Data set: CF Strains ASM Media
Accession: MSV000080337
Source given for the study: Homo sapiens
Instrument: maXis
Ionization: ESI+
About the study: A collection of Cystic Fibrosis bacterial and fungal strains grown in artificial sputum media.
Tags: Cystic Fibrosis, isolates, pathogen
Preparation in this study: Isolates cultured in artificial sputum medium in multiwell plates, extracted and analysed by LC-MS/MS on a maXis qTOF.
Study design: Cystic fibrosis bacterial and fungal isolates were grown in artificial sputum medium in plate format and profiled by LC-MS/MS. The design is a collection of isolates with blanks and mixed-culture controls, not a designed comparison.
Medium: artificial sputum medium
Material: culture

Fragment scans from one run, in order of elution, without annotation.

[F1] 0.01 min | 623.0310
292.9208 16
391.9762 24
393.9697 32
413.9719 25
415.9764 34
455.9895 23
475.9932 37
477.9868 24
495.9941 19
540.0078 78
541.0043 25
558.0126 31
559.0220 25
623.0288 100

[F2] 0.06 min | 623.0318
268.9874 18
310.0248 18
333.9573 23
350.9454 17
393.9679 28
415.9749 26
455.9829 34
475.9978 23
477.9886 46
540.0066 83
540.0721 20
558.0241 40
602.0255 17
623.0298 100

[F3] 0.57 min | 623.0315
291.9385 17
331.9515 15
336.9516 16
373.9687 16
395.9706 15
413.9826 16
415.9753 17
455.9950 28
476.0044 24
477.9886 44
540.0027 100
541.0094 21
558.0125 28
623.0328 90

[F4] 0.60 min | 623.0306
143.9951 17
247.9802 20
291.9429 17
331.9510 20
393.9730 53
395.9579 18
415.9744 22
455.9838 36
475.9997 27
477.9857 51
540.0054 100
541.0137 39
558.0083 55
623.0297 93

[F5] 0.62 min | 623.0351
131.9565 11
331.9554 14
349.9587 13
353.9513 13
393.9699 22
395.9788 12
413.9738 30
455.9877 28
475.9920 16
477.9947 36
540.0023 69
541.0074 14
558.0150 21
623.0331 100

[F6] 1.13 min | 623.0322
269.9421 22
289.9547 19
330.9612 16
371.9684 25
393.9734 19
415.9746 18
455.9843 29
475.7766 16
475.9955 48
477.9847 58
478.9693 16
540.0060 94
558.0248 48
623.0255 100

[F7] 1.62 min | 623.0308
245.9428 20
274.9279 18
351.9630 17
393.9681 19
413.9923 20
415.9735 18
416.9785 25
455.9839 25
475.9940 24
477.9924 43
540.0020 100
558.0161 49
559.0111 14
623.0331 86

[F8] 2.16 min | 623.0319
165.0027 10
269.9375 19
329.9595 11
331.9561 14
349.8926 10
393.9736 14
395.9712 15
415.9742 11
455.9883 15
477.9936 48
540.0057 100
541.0143 21
558.0159 20
623.0331 79

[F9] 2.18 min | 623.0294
266.7998 13
289.9414 16
331.9667 13
393.9792 20
413.9752 18
415.9671 13
455.9844 12
475.9934 26
477.9902 41
480.0226 11
540.0063 69
540.0968 11
558.0167 37
623.0329 100

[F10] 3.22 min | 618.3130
116.0703 43
136.0723 34
199.1052 35
200.1104 35
227.1007 100
249.1651 33
331.9494 39
342.1641 33
393.9670 48
395.9549 32
413.9767 66
477.9872 66
540.0088 98
558.0242 34

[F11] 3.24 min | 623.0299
110.0718 17
159.0714 19
169.0099 19
191.9571 20
214.1218 19
289.9366 18
353.9470 21
455.9847 21
476.0264 19
477.9825 22
492.2283 17
540.0048 100
558.0157 26
623.0332 90

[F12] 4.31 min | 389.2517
149.0242 35
177.0345 12
184.0724 10
243.0998 11
271.0248 11
275.1145 13
280.0991 11
280.9714 11
315.1003 15
315.1245 14
329.0877 18
382.0921 11
387.2323 11
389.2498 100

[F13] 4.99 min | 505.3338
120.9785 9
136.0735 10
146.0253 9
149.0094 10
152.0556 9
195.0656 9
203.0556 10
248.0496 9
262.9181 10
280.1989 11
282.1355 9
433.2818 11
487.2451 10
505.3348 100

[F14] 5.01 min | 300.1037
105.0725 12
132.0502 12
146.0588 17
159.0688 100
162.0362 12
172.0733 14
185.0803 12
185.1013 11
186.0901 23
187.1271 12
212.0676 12
218.0651 18
219.0662 19
256.1004 13

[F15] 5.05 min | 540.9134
200.9586 17
210.0697 34
211.0717 15
352.9483 82
353.9499 22
354.9475 53
355.9460 24
379.0326 69
380.0384 31
381.0322 100
442.9267 19
444.9217 17
538.9116 18
540.9125 67

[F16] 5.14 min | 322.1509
84.9568 18
98.0598 18
120.0443 25
128.0537 27
136.9327 15
146.0253 26
163.0220 18
172.0432 18
172.0784 25
190.0311 100
190.0534 16
228.9943 21
237.0321 16
240.1394 15

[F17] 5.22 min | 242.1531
158.0554 14
159.0680 16
168.0795 24
169.0818 15
172.0784 16
173.0801 17
177.0424 13
183.0839 11
184.0757 100
185.0814 48
186.0918 15
186.9559 10
198.0957 11
242.1535 11

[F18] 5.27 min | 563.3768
140.0745 12
193.0799 12
222.0597 13
224.0250 13
289.0251 13
333.9991 12
359.0317 11
393.9482 16
397.1783 14
415.1125 11
437.2462 13
443.1142 12
479.1523 13
563.3687 100

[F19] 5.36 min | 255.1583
69.9467 13
105.0299 16
130.0629 33
146.0605 14
154.0650 18
156.0793 18
158.0597 26
159.0690 56
170.0623 19
172.0755 17
183.0661 70
184.0747 80
196.0759 23
198.0913 100

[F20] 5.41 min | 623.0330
149.0120 19
167.9988 26
244.0120 22
244.1704 36
331.9491 29
353.9638 29
393.9705 29
457.9879 27
476.0210 30
477.9929 35
540.0066 100
540.9899 37
541.0206 34
623.0316 75

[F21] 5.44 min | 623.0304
228.9282 23
242.1924 24
269.9360 23
279.1748 24
284.0686 23
287.9520 23
353.9499 29
355.1589 24
378.1117 29
415.9700 26
455.9886 28
477.9862 36
540.0063 100
623.0286 80

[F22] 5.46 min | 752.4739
266.1512 100
267.1541 20
284.1614 8
509.3145 12

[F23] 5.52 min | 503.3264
242.1513 5
244.1696 100
245.1730 23
260.1640 79
261.1678 24
262.1674 5

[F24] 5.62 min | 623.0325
125.9923 21
290.9274 17
291.9336 26
415.9614 25
455.9925 34
475.9918 49
477.9834 59
478.9861 25
540.0062 100
558.0225 47
576.7744 17
621.0620 18
621.4192 44
623.0276 74

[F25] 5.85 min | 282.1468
116.0482 29
133.0480 18
144.0811 19
159.0675 26
172.0793 19
175.0623 29
184.0771 50
196.0757 100
198.0934 19
208.0732 25
209.0836 29
210.0894 50
211.0969 18
224.1043 18

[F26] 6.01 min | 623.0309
142.0102 18
288.9555 17
333.9444 16
353.9547 18
393.9688 18
455.9902 31
477.9894 41
540.0027 100
540.3743 17
540.9998 36
557.8132 17
558.0065 16
559.0189 18
623.0358 61

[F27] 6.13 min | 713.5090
282.2779 21
283.2801 6
297.2931 5
298.2902 6
299.3057 100
300.3099 22
437.1950 4

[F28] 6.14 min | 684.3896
268.1693 22
269.1730 8
270.1842 100
271.1867 33
273.0934 4
437.1901 8
438.2032 4

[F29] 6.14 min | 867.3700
192.1363 9
268.9439 9
270.1874 8
302.9673 10
348.6813 9
437.1908 24
439.2060 11
453.1675 100
453.2507 13
454.1663 21
455.1734 12
475.1789 8
605.5400 11
712.9498 8

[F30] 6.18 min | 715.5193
117.0932 19
175.1340 10
229.0213 10
237.1117 10
280.2585 12
282.2812 31
283.9312 9
285.0611 12
296.7542 10
299.3052 100
300.3105 14
338.0328 9
345.1418 10
489.1290 9

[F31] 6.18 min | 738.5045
150.0156 32
158.0953 24
234.8307 28
248.9425 24
323.3107 33
325.3549 23
347.0279 23
357.1433 25
369.2353 23
437.1926 100
439.2058 32
484.8913 24
642.9696 26
738.5037 42

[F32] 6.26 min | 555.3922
124.9371 9
247.0142 9
270.1850 39
271.1879 16
272.1992 59
273.2024 27
284.1522 10
284.2000 100
285.2006 23
286.2094 12
288.1927 51
289.2002 11
309.0947 10
443.0221 11

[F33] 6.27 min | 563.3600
178.1229 14
184.0722 13
252.8786 13
264.7808 13
272.2008 51
273.2016 48
274.2045 15
288.1955 38
289.1994 51
292.1693 41
294.1821 100
295.1836 33
304.9427 14
353.1422 15

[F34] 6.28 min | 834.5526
169.7939 7
184.0705 6
272.2010 12
273.2044 7
288.1914 12
289.2006 9
292.1662 28
293.1674 10
294.1810 100
294.2289 6
295.1852 19
310.1801 8
312.1887 6
313.1935 7

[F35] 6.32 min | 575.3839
111.0775 10
147.0504 10
151.0107 11
154.0895 8
222.8871 8
239.2379 8
253.1379 9
270.1779 10
288.1943 100
289.1996 25
340.2845 9
391.1797 8
405.0014 10
436.6736 8

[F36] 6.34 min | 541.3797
203.1745 6
236.8118 6
237.1270 6
243.0624 7
270.1850 64
271.1839 21
272.1993 100
273.2051 28
274.2033 6
282.2789 6
342.8855 6
365.0949 6
405.1571 6
473.2009 6

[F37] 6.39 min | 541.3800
119.9551 14
187.1433 11
219.1632 11
245.9874 13
269.1721 11
270.1831 100
271.1921 31
272.2000 88
273.2081 19
274.8702 11
376.9705 13
479.1565 13
482.2552 13
525.1188 11

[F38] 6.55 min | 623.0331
125.9939 20
166.0643 19
301.9203 20
322.2646 23
357.1476 21
393.9748 38
413.9758 22
415.9671 36
455.9853 34
477.9915 58
540.0066 100
558.0293 25
613.3436 20
623.0338 85

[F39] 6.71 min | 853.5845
115.0765 13
183.0970 12
226.1213 16
236.0904 16
291.2188 14
339.2799 15
385.0151 13
498.2587 21
503.0126 13
554.5547 14
556.2178 17
579.2740 14
661.0231 12
853.5880 100

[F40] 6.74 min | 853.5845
104.1109 18
263.8986 14
272.1483 12
296.1963 12
309.2345 13
313.2762 14
393.2620 15
466.1872 16
509.1979 16
518.0051 12
655.0627 13
757.4389 13
817.0041 14
853.5838 100

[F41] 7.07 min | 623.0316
287.9450 26
309.9519 22
322.2141 35
341.3052 21
393.9738 24
395.9674 26
413.9755 19
415.9702 19
455.9846 21
477.9890 33
478.9859 34
540.0033 100
558.0161 24
623.0342 89

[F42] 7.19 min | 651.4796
138.0538 9
145.1066 13
184.0669 10
187.8102 9
295.1880 10
302.2136 10
318.2176 9
321.2380 9
353.1713 10
353.2287 100
354.2322 58
355.2304 10
399.3324 9
534.2368 12

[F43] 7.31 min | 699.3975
79.0551 11
124.9995 11
157.1287 9
184.0723 100
271.1101 13
308.1767 9
311.1781 9
315.1007 21
343.2247 10
344.9836 10
347.0136 11
482.3216 11
538.4730 10
699.3913 17

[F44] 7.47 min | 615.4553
120.0791 14
123.9900 13
130.0521 12
133.0594 14
291.9724 14
312.1600 12
319.2230 100
320.2276 39
321.2336 12
357.0942 15
414.0194 12
451.9236 11
495.3073 15
546.9044 13

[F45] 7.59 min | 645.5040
151.1158 8
155.0139 7
195.1268 8
216.7482 9
239.2349 7
279.2282 7
345.2389 100
346.2431 20
347.2458 15
348.2662 8
391.2703 7
464.4040 7
465.1625 6
643.4644 7

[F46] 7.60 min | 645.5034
102.0625 11
141.1000 12
173.1287 10
184.0780 10
197.0754 10
322.6718 11
323.2527 11
341.2022 12
343.2317 16
345.2386 100
346.2408 30
347.2540 15
362.3280 11
475.2968 11

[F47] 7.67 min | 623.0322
81.0649 22
125.9904 23
184.0940 24
321.2368 100
323.2571 45
351.9484 23
413.9697 29
475.9897 46
477.9868 38
523.3514 36
540.0043 61
558.0167 35
620.4388 25
623.0310 78

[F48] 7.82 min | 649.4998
121.1053 11
161.0157 11
184.0759 10
228.0839 12
252.2752 12
258.2491 12
309.9587 11
318.2341 10
321.2421 100
322.2450 30
351.2442 10
353.2809 10
354.2157 11
392.1475 10

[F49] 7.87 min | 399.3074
85.0981 13
153.1584 18
175.1512 15
200.1712 12
213.1259 15
233.1126 10
250.1645 12
283.2555 10
294.3080 11
320.2056 10
335.0650 11
340.3656 11
361.1787 13
399.3068 100

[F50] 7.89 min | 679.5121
211.1280 10
307.1830 4
321.1205 6
321.2429 10
322.2418 9
324.1734 5
381.2615 100
382.2667 28
383.2660 9

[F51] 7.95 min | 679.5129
211.1540 4
282.0486 5
321.1664 5
321.2400 30
322.2460 15
323.1537 5
337.2295 5
351.3556 5
378.2706 11
381.1639 5
381.2603 100
382.2672 30
383.2613 12
541.2530 4

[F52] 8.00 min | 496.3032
133.1100 14
140.0693 16
140.9676 13
171.0163 15
180.9999 16
200.1118 13
201.0070 16
227.0672 13
260.1630 100
261.1628 24
271.1327 16
354.2416 13
419.2866 15
433.3064 14

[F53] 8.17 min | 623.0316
123.1153 26
221.1485 27
311.9323 25
351.9559 32
371.9718 30
393.9693 30
455.9871 47
457.9792 31
475.9977 32
477.9943 48
513.1039 27
540.0119 100
558.0164 39
623.0355 91

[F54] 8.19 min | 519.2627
97.1017 14
115.0214 16
163.1137 11
194.1147 17
245.1872 11
254.2749 14
273.1137 14
308.1140 12
363.1751 13
429.1049 12
475.3662 16
517.3050 14
517.3367 18
519.2611 100

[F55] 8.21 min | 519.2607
79.0534 11
95.0887 12
131.0677 11
149.0217 10
172.0110 11
251.0487 11
280.9983 10
301.1748 10
308.1183 11
344.0723 11
404.1820 10
473.1108 11
478.3251 11
519.2607 100

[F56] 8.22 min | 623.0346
99.0763 25
133.0872 27
232.9280 23
248.9649 24
270.9792 34
312.2591 22
365.3424 23
475.9937 37
498.2904 24
502.3365 23
506.3365 27
540.0082 100
558.0183 49
623.0314 72

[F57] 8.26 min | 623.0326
165.9872 29
249.9849 29
311.9438 27
361.0194 28
373.9639 27
457.9761 29
475.9950 31
477.9940 45
519.2546 26
540.0072 81
540.9933 27
558.0099 39
621.5225 32
623.0354 100

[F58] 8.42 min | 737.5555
184.0736 96
185.0798 9
186.0684 7
379.2828 10
404.2920 6
407.2775 100
407.3253 9
408.2799 36
409.2858 9
411.2291 9
593.5417 6
599.4844 7
734.5672 7
735.4455 8

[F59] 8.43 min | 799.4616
104.1071 12
113.1149 12
138.9064 16
157.1522 16
181.9133 11
184.0765 39
260.1609 11
353.2644 100
353.3102 21
354.2683 21
407.2751 11
661.6334 12
662.6124 12
785.6879 12

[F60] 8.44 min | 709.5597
184.0720 6
353.2665 100
353.3120 5
354.2716 20
378.3363 4
379.2822 89
380.2854 27

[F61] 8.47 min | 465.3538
95.0846 9
123.1371 11
145.1017 9
166.1305 11
175.1481 10
179.1112 9
184.0721 15
211.0815 9
224.9929 11
249.9847 10
316.8026 9
353.2269 17
368.3496 20
465.3532 100

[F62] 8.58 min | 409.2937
83.9684 10
86.0947 9
107.0831 9
125.0060 11
129.0725 11
148.0645 12
184.0711 19
186.0762 9
211.1289 68
211.7812 12
212.1354 9
221.1513 13
239.1591 16
409.2902 100

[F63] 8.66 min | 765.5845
101.0728 7
164.0147 8
184.0740 51
185.0720 11
193.0551 7
341.3594 9
409.2938 100
410.2977 27
412.2946 8
591.5661 9
603.4584 7
627.5372 8
628.5281 10
762.5906 9

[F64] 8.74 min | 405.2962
86.0983 42
93.0679 45
95.0885 58
108.0891 51
121.0997 42
159.1166 43
182.0829 100
184.0710 64
184.1260 54
201.1646 41
206.0261 46
264.2656 97
285.2588 55
385.3408 53

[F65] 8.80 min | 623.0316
227.9276 30
247.9304 26
261.1383 27
266.9298 27
351.9605 41
415.9659 37
415.9931 33
475.9926 29
477.0094 27
477.9849 43
540.0018 67
558.0096 33
568.9627 26
623.0290 100

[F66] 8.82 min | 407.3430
100.0780 8
121.0616 10
131.0007 9
149.0580 11
167.0894 11
184.0736 25
185.0076 10
211.1482 8
212.8936 9
217.1200 9
235.0990 9
264.2669 21
265.2716 9
407.3426 100

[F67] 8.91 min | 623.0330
91.0482 29
174.0503 28
175.1430 25
184.0730 28
264.2655 40
291.9625 28
353.9535 34
396.9406 28
455.9878 48
475.9986 29
479.0062 27
540.0071 100
558.0156 40
623.0314 96

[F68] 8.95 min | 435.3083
133.0848 14
141.0007 13
141.9939 13
145.1019 12
152.0605 14
174.9895 19
193.1076 13
201.0184 17
215.1794 15
219.1317 29
237.1524 13
247.0175 18
377.2465 12
435.3068 100

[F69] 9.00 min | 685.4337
125.1327 14
184.0693 12
185.1174 11
225.2107 13
242.2850 11
255.0198 12
313.2792 13
496.2624 11
511.2272 12
547.4785 22
548.4706 18
662.8749 13
665.4620 12
685.4377 100

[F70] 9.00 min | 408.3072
80.0514 48
94.0284 62
95.0847 40
98.9851 44
124.0742 42
144.0978 55
182.0846 72
184.0720 100
186.0923 50
198.1789 46
242.0715 47
250.1755 77
341.9105 41
361.3177 38

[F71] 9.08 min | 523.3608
76.9290 16
133.0892 19
140.9651 17
149.0941 15
184.0781 19
211.0921 41
242.2880 15
267.1245 22
283.2748 18
299.0528 17
313.2687 33
360.2830 17
521.4761 19
523.3627 100

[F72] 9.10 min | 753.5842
86.0947 15
164.0112 18
184.0742 94
377.2309 15
381.2964 20
395.2751 100
396.2815 23
407.2404 14
469.3387 14
591.0654 14
609.5040 14
709.5202 15
711.4938 16
751.3785 14

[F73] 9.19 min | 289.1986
119.0728 12
133.0549 9
133.0969 7
146.0598 10
147.0677 18
148.0689 10
175.0632 100
176.0675 16
186.0556 9
187.0595 12
188.0704 42
200.1062 9
203.0895 12
289.1995 18

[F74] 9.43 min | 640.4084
87.0437 34
113.0554 24
117.0554 25
123.1151 20
156.1368 23
193.1241 20
264.2679 29
314.2745 20
371.2548 20
417.2456 34
603.5884 29
621.6086 22
638.6068 23
640.4047 100

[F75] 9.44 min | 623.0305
173.1362 25
264.2693 100
268.9928 20
331.9460 41
332.9463 22
361.2384 20
415.9788 20
457.9968 24
475.9984 36
477.9915 40
540.0061 73
542.0344 20
558.0140 44
623.0276 47

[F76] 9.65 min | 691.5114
184.0719 15
227.1345 12
309.1613 11
353.2320 10
376.8065 11
381.1833 12
409.2596 13
547.4653 12
548.4713 17
551.5011 13
644.4528 10
688.6238 12
689.4858 33
691.5103 100

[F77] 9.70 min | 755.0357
108.9570 9
117.0889 15
175.1366 15
184.0741 100
186.1224 40
204.1533 10
215.1473 9
233.1704 9
244.1640 10
291.2091 12
293.2038 9
388.9654 10
617.5498 11
659.5801 12

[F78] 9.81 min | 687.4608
87.0413 50
117.0903 24
145.0837 30
166.1217 20
200.1214 30
203.1250 57
233.1698 25
242.2808 20
261.1708 29
547.4766 23
550.4853 20
589.4182 28
685.4353 100
685.5599 20

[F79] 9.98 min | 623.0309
87.0455 19
149.0968 17
191.1074 18
195.1323 17
249.1404 17
252.2690 41
264.2691 70
266.2745 18
423.6536 19
540.0180 17
604.5978 36
620.4311 28
621.4263 32
623.0341 100

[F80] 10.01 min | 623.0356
125.9883 25
252.2651 23
264.2688 100
264.3159 24
265.2693 62
266.2715 22
393.9681 18
413.9738 37
415.9677 17
477.9919 17
532.3190 19
540.0105 61
558.0192 26
623.0360 68

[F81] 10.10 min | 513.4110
215.0859 31
215.7891 37
248.1746 37
256.2701 58
257.2659 41
282.2755 35
283.2616 56
284.2594 32
286.1831 42
295.1503 32
304.9844 34
397.0396 32
397.2416 40
513.4108 100

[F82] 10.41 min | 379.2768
125.0597 16
146.0737 13
159.0696 15
169.0790 21
182.0838 14
196.1012 26
207.0918 22
208.0942 20
211.0880 31
234.1222 14
253.1575 15
321.1494 13
361.2576 19
379.2742 100

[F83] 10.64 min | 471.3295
105.0665 12
173.1374 14
189.0137 10
215.1036 14
252.1237 10
260.1656 27
261.1737 9
274.8013 11
321.7617 11
337.2040 9
354.8167 10
365.7982 12
425.2671 10
471.3259 100

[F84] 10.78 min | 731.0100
157.1220 25
184.0735 100
185.0780 18
206.1383 22
215.1593 26
235.1572 13
254.1418 13
261.7143 12
407.3055 11
429.2812 14
443.2030 11
474.3052 13
591.5364 20
592.5307 13

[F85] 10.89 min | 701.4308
181.0883 14
184.0734 73
264.2683 33
265.2958 16
282.2725 14
282.2959 15
448.2892 14
490.4878 15
563.4906 29
683.5631 15
698.4482 21
699.4357 36
699.5013 14
701.4289 100

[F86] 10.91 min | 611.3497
128.0695 16
181.9586 15
252.2720 16
282.2818 26
310.3089 21
313.1837 100
314.1873 27
315.1845 20
354.3353 19
553.3902 64
554.3983 21
555.3996 24
609.3431 49
609.5583 16

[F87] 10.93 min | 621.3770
156.8829 19
264.2684 84
313.1803 61
362.3009 31
393.9742 21
479.0521 19
505.3564 20
540.0018 44
540.9983 30
553.3857 63
554.3859 25
573.3489 23
618.5917 33
619.3661 100

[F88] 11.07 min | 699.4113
80.9501 9
184.0733 14
227.1413 8
314.2101 8
323.1489 7
389.3991 8
416.9601 7
417.2686 7
493.3526 8
586.4379 7
605.5382 7
616.6191 7
645.3640 7
699.4097 100

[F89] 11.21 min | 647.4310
87.0454 13
111.1130 13
262.2511 14
263.2586 13
264.2675 100
265.2689 40
265.3021 14
282.2785 28
340.3247 14
536.2973 13
585.5882 14
628.5898 12
645.4968 16
647.4315 26

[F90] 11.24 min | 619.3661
174.0894 16
264.2690 21
282.2776 17
284.2826 15
331.6921 13
336.2367 13
355.1808 13
393.9623 14
455.1747 13
470.4713 16
477.0045 14
567.3842 14
573.3596 17
619.3607 100

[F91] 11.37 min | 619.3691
90.9764 21
219.1935 25
264.2668 72
332.9295 20
393.2122 23
393.9812 20
444.4937 23
458.3549 26
489.4210 24
531.3298 24
540.0071 53
546.4839 23
558.0118 28
619.3696 100
